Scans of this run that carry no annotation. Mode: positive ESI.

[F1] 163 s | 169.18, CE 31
mass/charge|norm. int.
152.07|134
151.10|999
150.22|267

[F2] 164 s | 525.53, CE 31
mass/charge|norm. int.
515.80|188
514.81|331
511.63|985
498.76|65
483.89|999
476.63|169
427.31|98
416.20|74
245.04|273
217.07|104

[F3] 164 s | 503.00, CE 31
mass/charge|norm. int.
494.06|113
483.97|61
451.82|741
448.69|41
447.41|999
333.18|114
205.04|255
177.13|236

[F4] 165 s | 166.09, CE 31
mass/charge|norm. int.
149.01|999
147.06|48
138.13|443
137.03|108
135.05|89
134.01|116
133.01|243
123.11|113
121.10|43
120.11|603

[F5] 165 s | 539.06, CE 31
mass/charge|norm. int.
377.19|999

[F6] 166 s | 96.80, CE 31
mass/charge|norm. int.
79.10|999
69.12|659
67.09|56
55.09|290

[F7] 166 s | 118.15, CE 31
mass/charge|norm. int.
72.13|999

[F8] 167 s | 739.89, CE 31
mass/charge|norm. int.
687.36|234
681.65|495
675.22|145
674.30|844
670.00|254
664.11|148
644.79|999
569.21|111
263.08|180
235.21|185

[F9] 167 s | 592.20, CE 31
mass/charge|norm. int.
578.28|118
569.21|128
566.94|176
512.84|193
511.67|327
503.96|125
483.92|999
448.98|221
263.05|236
235.24|281

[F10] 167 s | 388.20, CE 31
mass/charge|norm. int.
371.16|999

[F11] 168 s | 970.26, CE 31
mass/charge|norm. int.
959.34|370
957.55|501
947.59|293
944.39|881
943.65|972
940.93|324
940.13|496
929.81|999
925.89|589
917.29|289

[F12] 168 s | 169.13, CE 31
mass/charge|norm. int.
151.12|999
150.16|415

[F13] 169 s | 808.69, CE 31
mass/charge|norm. int.
798.34|177
797.56|176
795.30|206
794.55|170
786.89|999
783.86|451
781.41|158
776.24|167
774.94|236
771.97|178

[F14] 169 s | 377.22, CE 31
mass/charge|norm. int.
359.23|133
244.10|115
243.13|999

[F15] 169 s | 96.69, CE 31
mass/charge|norm. int.
78.96|999
69.09|693
68.15|91
55.15|500

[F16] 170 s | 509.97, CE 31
mass/charge|norm. int.
501.19|119
493.21|41
458.83|902
454.43|999
449.25|65
333.15|141
331.20|51
205.05|233
177.16|206

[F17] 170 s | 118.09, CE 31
mass/charge|norm. int.
72.19|999

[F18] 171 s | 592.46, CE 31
mass/charge|norm. int.
583.51|402
579.16|263
563.02|105
559.34|999
531.37|262
526.83|100
483.93|122
416.25|88
245.14|218
217.09|100

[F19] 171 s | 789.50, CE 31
mass/charge|norm. int.
778.37|674
777.63|999
751.08|430
745.14|350
743.74|255
725.19|239
708.72|307
707.88|524
674.24|232
536.17|282

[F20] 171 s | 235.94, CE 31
mass/charge|norm. int.
222.97|273
218.93|316
218.17|303
217.19|168
209.07|83
207.14|217
205.02|600
201.15|999
179.13|103
104.14|77

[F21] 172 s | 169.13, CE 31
mass/charge|norm. int.
151.13|999
150.08|285

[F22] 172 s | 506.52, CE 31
mass/charge|norm. int.
497.41|57
495.11|43
488.72|72
455.30|819
451.01|999
446.24|43
334.13|43
333.22|167
205.03|282
177.19|218

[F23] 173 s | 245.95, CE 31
mass/charge|norm. int.
228.96|97
200.01|999
199.22|133

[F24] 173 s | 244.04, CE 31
mass/charge|norm. int.
226.91|101
199.03|72
198.00|999

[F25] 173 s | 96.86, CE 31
mass/charge|norm. int.
96.96|52
79.11|999
69.05|898
55.09|476

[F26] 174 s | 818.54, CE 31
mass/charge|norm. int.
793.52|968
768.88|577
768.16|999
764.17|194
763.26|219
755.49|668
681.66|226
644.74|949
559.24|274
478.20|189

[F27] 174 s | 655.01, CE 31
mass/charge|norm. int.
645.27|486
644.62|999
630.25|78
595.44|126
577.24|104
566.98|71
559.19|97
484.32|89
483.72|116
478.14|71

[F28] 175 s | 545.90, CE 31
mass/charge|norm. int.
536.44|421
535.61|274
532.51|568
525.53|380
521.92|540
515.74|555
511.43|720
502.24|191
483.91|999
476.63|264

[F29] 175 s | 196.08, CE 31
mass/charge|norm. int.
177.99|999
163.96|178
150.13|62

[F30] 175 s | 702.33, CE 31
mass/charge|norm. int.
693.22|89
684.72|82
683.90|129
682.19|87
666.69|195
666.03|273
665.24|999
649.63|95
644.33|79
517.88|78

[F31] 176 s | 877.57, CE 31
mass/charge|norm. int.
840.87|565
832.77|576
830.76|605
824.85|559
791.57|970
726.82|999
726.16|810
693.25|834
665.62|481
517.87|698

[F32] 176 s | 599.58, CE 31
mass/charge|norm. int.
590.48|347
586.31|270
568.75|999
563.02|80
538.45|245
533.95|64
493.21|67
416.19|63
244.96|184
217.15|72

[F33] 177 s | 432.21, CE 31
mass/charge|norm. int.
415.19|999

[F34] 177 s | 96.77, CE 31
mass/charge|norm. int.
96.57|44
79.15|999
69.19|908
67.14|48
55.13|445

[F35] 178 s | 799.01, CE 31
mass/charge|norm. int.
787.19|999
760.46|284
754.48|246
752.75|178
739.06|188
717.69|443
716.96|178
711.25|195
691.33|156
674.31|150

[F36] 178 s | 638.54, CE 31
mass/charge|norm. int.
629.55|225
606.43|260
604.50|180
601.24|237
600.63|359
595.81|188
591.34|210
569.21|123
564.01|999
557.96|170

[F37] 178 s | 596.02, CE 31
mass/charge|norm. int.
587.05|343
582.65|377
564.05|999
563.25|91
558.00|114
535.35|113
534.74|161
530.51|125
245.05|223
217.11|96

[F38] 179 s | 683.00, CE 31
mass/charge|norm. int.
673.65|279
660.32|329
617.13|409
613.32|206
611.38|235
605.44|505
568.65|999
562.54|182
263.06|556
235.14|475

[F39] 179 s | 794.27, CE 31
mass/charge|norm. int.
782.99|397
782.24|999
755.41|213
750.47|249
749.61|285
748.39|235
712.54|380
691.22|246
674.31|352
563.13|253

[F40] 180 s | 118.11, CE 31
mass/charge|norm. int.
72.08|999

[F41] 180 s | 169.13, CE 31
mass/charge|norm. int.
151.11|999
150.10|531

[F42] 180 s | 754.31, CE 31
mass/charge|norm. int.
745.10|212
708.16|653
704.22|999
700.16|218
670.12|410
596.08|315
577.34|188
559.94|350
559.21|890
478.15|216

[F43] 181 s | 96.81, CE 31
mass/charge|norm. int.
97.11|68
79.11|999
69.14|732
55.04|409

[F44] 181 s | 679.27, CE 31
mass/charge|norm. int.
655.71|210
638.44|161
613.75|369
609.18|258
606.45|193
601.12|378
600.38|195
563.97|999
263.06|452
235.18|657

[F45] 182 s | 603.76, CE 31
mass/charge|norm. int.
595.99|97
592.46|130
590.32|339
588.05|238
583.59|75
577.20|218
563.79|82
559.48|999
532.44|76
531.37|174

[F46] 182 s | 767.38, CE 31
mass/charge|norm. int.
756.30|449
755.55|999
752.07|278
736.24|316
728.08|279
674.19|386
645.21|297
644.42|329
570.57|326
520.97|312

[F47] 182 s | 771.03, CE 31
mass/charge|norm. int.
726.72|999
726.05|695
724.33|184
720.49|184
717.25|453
699.55|87
693.60|659
649.44|89
608.42|183
599.99|106

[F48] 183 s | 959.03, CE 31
mass/charge|norm. int.
943.24|500
942.29|600
924.61|420
920.38|999
888.43|432
887.17|384
875.36|473
763.35|386
755.45|427
664.05|438

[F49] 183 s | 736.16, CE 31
mass/charge|norm. int.
717.34|639
712.72|631
683.56|325
682.64|999
679.38|519
678.42|352
605.41|383
568.55|736
564.06|499
377.19|538

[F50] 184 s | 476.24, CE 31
mass/charge|norm. int.
459.18|999

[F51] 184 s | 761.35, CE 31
mass/charge|norm. int.
748.75|197
717.97|200
717.17|204
711.45|999
679.37|176
660.33|135
605.68|187
577.15|231
568.72|512
559.21|200

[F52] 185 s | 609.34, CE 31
mass/charge|norm. int.
599.53|446
598.71|137
594.95|214
577.14|272
569.51|159
568.62|999
566.32|150
563.83|165
559.10|133
538.32|184

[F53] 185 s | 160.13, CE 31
mass/charge|norm. int.
114.12|999

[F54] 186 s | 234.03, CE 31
mass/charge|norm. int.
217.16|999

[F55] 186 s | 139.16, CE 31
mass/charge|norm. int.
139.05|878
121.07|999
112.28|48
111.12|568
110.16|60
107.07|81
95.12|61
93.17|47
83.14|88
81.24|43

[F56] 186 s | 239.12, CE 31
mass/charge|norm. int.
221.32|437
220.46|277
211.94|153
207.17|286
195.14|311
194.12|648
193.05|373
192.07|999
163.13|719
133.04|172

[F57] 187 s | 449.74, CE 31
mass/charge|norm. int.
439.88|280
432.32|999
431.18|992
430.20|328
418.07|506
406.30|262
363.28|254
358.03|296
311.09|337
275.34|282

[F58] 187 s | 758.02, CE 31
mass/charge|norm. int.
712.76|576
707.97|779
707.37|640
703.46|260
675.14|297
600.75|353
577.18|302
564.05|999
559.21|510
478.21|313

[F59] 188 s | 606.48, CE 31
mass/charge|norm. int.
595.83|259
594.89|296
591.54|280
587.24|141
578.15|117
577.18|229
567.04|146
563.96|999
559.17|193
534.83|213

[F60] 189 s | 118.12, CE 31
mass/charge|norm. int.
72.11|999

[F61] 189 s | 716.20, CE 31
mass/charge|norm. int.
702.12|505
670.68|583
669.85|999
663.48|395
651.04|525
635.02|412
605.76|561
597.07|404
570.43|978
520.89|573

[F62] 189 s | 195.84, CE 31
mass/charge|norm. int.
163.93|999

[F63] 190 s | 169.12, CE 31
mass/charge|norm. int.
151.08|999
150.10|661
141.16|42
137.02|42

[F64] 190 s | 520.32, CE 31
mass/charge|norm. int.
503.20|999

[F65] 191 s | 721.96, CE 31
mass/charge|norm. int.
711.35|400
679.41|999
663.49|245
660.35|451
617.15|283
611.17|240
605.77|494
570.52|616
561.65|249
520.86|399

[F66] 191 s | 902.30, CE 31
mass/charge|norm. int.
887.07|109
878.44|116
877.48|111
867.66|117
853.21|279
852.27|999
843.25|93
822.49|155
816.57|118
521.06|110

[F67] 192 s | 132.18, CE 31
mass/charge|norm. int.
86.10|999

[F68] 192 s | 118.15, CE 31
mass/charge|norm. int.
72.10|999

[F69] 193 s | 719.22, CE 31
mass/charge|norm. int.
707.86|399
706.86|535
674.94|999
663.42|355
638.52|358
606.56|370
571.01|385
570.36|587
561.63|387
520.77|417

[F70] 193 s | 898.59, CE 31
mass/charge|norm. int.
885.45|92
879.13|99
877.61|91
864.64|78
859.67|73
846.21|304
845.27|999
836.31|176
813.61|84
732.25|73

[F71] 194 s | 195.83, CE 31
mass/charge|norm. int.
177.07|40
163.90|999

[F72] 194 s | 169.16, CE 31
mass/charge|norm. int.
151.10|999
150.15|781
141.14|42

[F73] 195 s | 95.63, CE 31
mass/charge|norm. int.
86.12|188
68.20|74
67.03|999
63.01|174

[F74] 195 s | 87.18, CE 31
mass/charge|norm. int.
69.14|999

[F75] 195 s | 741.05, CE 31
mass/charge|norm. int.
683.06|502
682.33|777
677.29|546
673.56|999
669.05|445
668.36|524
660.53|275
633.50|281
632.78|430
515.35|278

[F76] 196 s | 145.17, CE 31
mass/charge|norm. int.
127.04|652
103.15|52
99.09|69
89.13|66
86.10|68
85.09|999

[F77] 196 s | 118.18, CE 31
mass/charge|norm. int.
72.07|999

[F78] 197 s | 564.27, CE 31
mass/charge|norm. int.
547.17|999

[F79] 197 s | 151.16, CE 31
mass/charge|norm. int.
124.08|256
123.11|999
122.24|40

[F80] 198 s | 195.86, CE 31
mass/charge|norm. int.
163.92|999

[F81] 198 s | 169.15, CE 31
mass/charge|norm. int.
151.07|999
150.10|699
141.14|200
137.01|78

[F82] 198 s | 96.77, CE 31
mass/charge|norm. int.
79.10|999
69.04|988
67.45|127
55.14|579

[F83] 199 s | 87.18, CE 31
mass/charge|norm. int.
69.09|999

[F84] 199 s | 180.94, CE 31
mass/charge|norm. int.
164.17|40
163.17|345
162.09|149
153.15|45
152.11|69
149.01|868
148.39|89
135.13|278
134.10|999
133.16|677

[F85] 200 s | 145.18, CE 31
mass/charge|norm. int.
127.05|619
118.10|42
103.16|47
99.05|71
86.16|68
85.08|999

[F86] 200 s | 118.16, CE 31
mass/charge|norm. int.
72.13|999

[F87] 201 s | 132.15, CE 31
mass/charge|norm. int.
86.22|999

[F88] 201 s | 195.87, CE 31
mass/charge|norm. int.
164.01|999

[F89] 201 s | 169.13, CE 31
mass/charge|norm. int.
151.07|999
150.10|710
141.15|64
137.00|69

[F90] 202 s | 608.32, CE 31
mass/charge|norm. int.
591.21|999

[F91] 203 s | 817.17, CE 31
mass/charge|norm. int.
800.13|579
799.29|484
759.04|854
758.41|834
657.99|330
584.30|310
583.31|999
447.19|442
387.24|746
319.19|796

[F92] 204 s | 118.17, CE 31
mass/charge|norm. int.
72.08|999

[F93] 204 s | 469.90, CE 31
mass/charge|norm. int.
453.17|324
452.18|617
451.19|677
438.22|165
426.34|238
423.11|452
408.07|186
398.15|170
397.25|176
396.10|999

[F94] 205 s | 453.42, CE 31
mass/charge|norm. int.
436.36|333
435.40|999
336.26|69
226.19|57
210.19|45
209.20|123

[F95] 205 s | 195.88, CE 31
mass/charge|norm. int.
178.06|129
163.96|999

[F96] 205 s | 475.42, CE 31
mass/charge|norm. int.
475.37|999
458.36|227
457.34|636
431.41|51
365.30|27

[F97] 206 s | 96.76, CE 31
mass/charge|norm. int.
79.12|999
69.11|506
57.32|46
55.11|295

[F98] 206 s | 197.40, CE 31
mass/charge|norm. int.
180.12|81
179.07|96
124.11|999

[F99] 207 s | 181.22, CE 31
mass/charge|norm. int.
136.15|46
135.11|363
134.07|999
133.09|555

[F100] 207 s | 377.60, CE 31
mass/charge|norm. int.
360.18|999
359.20|498
334.17|441
333.19|674
331.09|324
330.17|260
269.27|603
268.30|530
243.09|224
135.14|342

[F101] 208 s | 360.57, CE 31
mass/charge|norm. int.
342.20|694
341.14|566
340.16|217
329.33|130
317.13|593
316.23|149
314.38|419
313.29|910
312.21|999
311.16|555

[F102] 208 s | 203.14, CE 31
mass/charge|norm. int.
185.13|178
184.28|47
170.84|47
160.05|62
159.11|999
157.98|118
155.98|154
111.42|42

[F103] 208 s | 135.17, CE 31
mass/charge|norm. int.
135.21|184
89.08|999

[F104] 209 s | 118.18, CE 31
mass/charge|norm. int.
72.12|999

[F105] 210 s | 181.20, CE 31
mass/charge|norm. int.
149.07|109
135.13|283
134.14|999
133.18|584

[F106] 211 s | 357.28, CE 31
mass/charge|norm. int.
348.63|999
340.85|48
340.13|958

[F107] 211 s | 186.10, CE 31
mass/charge|norm. int.
170.12|150
169.03|506
168.18|385
167.06|999
157.12|181
153.99|102
140.19|129
139.15|199
111.17|104
110.15|768

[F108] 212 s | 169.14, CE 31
mass/charge|norm. int.
151.12|999
150.12|810
141.14|113
136.95|154
123.10|40

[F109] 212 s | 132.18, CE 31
mass/charge|norm. int.
86.10|999

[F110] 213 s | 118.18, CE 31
mass/charge|norm. int.
72.12|999

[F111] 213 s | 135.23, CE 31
mass/charge|norm. int.
107.12|84
89.11|999

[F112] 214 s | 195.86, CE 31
mass/charge|norm. int.
178.09|49
163.90|999

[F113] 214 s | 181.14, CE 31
mass/charge|norm. int.
163.08|48
148.99|251
135.11|224
134.07|999
133.09|637

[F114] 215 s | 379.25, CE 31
mass/charge|norm. int.
370.64|999
362.18|686
361.25|68
245.17|89
244.17|64

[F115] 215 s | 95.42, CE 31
mass/charge|norm. int.
68.28|156
67.23|999
63.09|186

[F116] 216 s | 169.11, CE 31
mass/charge|norm. int.
151.17|999
150.11|953
141.22|130
137.00|189
123.21|41

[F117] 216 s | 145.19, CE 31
mass/charge|norm. int.
127.06|662
103.16|48
100.98|44
99.08|70
86.14|68
85.08|999

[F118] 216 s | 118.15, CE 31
mass/charge|norm. int.
72.11|999

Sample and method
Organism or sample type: Rattus norvegicus
MS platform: Thermo Q Exactive Orbitrap
Method: positive mode, reversed phase C18-PFP
Material: brain tissue
Run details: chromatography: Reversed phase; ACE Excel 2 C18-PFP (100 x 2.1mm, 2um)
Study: Cocaine administration and withdrawal
Accession: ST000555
